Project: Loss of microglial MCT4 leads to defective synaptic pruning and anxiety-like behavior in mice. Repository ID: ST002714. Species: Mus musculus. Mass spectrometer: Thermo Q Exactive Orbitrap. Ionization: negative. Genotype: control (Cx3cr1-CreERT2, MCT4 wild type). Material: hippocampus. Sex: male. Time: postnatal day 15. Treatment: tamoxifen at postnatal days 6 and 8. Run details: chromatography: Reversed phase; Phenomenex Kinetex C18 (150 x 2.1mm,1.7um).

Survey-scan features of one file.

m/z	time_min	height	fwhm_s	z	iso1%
160.976	0.73	1.0e5	4	-	-
132.981	0.73	9.5e4	3	-	-
118.965	0.73	5.6e4	3	-	-
146.960	0.73	5.5e4	3	-	-
104.985	0.73	5.1e4	2	-	-
76.968	0.73	3.2e4	4	-	-
95.979	0.73	3.2e4	3	-	-
146.996	0.73	2.9e4	2	-	-
194.905	0.73	2.9e4	3	-	-
189.007	0.73	1.9e4	3	-	-
236.971	0.73	1.6e4	6	-	-
150.937	0.73	1.4e4	2	-	-
210.958	0.73	9.2e3	2	-	-
112.039	0.73	7.8e3	3	-	-
168.027	0.74	8.6e4	3	-	-
167.043	0.74	6.5e4	3	-	-
118.950	0.74	4.5e4	2	-	-
163.999	0.74	4.1e4	3	-	-
176.043	0.74	3.8e4	4	-	-
369.021	0.74	3.1e4	2	-	-
174.955	0.74	2.7e4	4	-	-
136.961	0.74	2.5e4	2	-	-
216.928	0.74	2.4e4	2	-	-
154.011	0.74	2.4e4	2	-	-
255.012	0.74	2.2e4	5	-	-
221.957	0.74	2.1e4	5	-	-
161.992	0.74	2.1e4	3	-	-
240.996	0.74	2.1e4	4	-	-
132.922	0.74	1.3e4	2	-	-
259.970	0.74	1.1e4	2	-	-
204.970	0.75	9.6e4	1	-	-
164.956	0.75	7.2e4	2	-	-
134.972	0.75	5.3e4	2	-	-
207.998	0.75	3.5e4	2	-	-
115.000	0.75	3.3e4	2	-	-
71.010	0.75	2.7e4	2	-	-
177.967	0.75	2.4e4	6	-	-
222.014	0.75	2.0e4	5	-	-
236.015	0.75	1.9e4	2	-	-
116.958	0.76	7.7e4	2	-	-
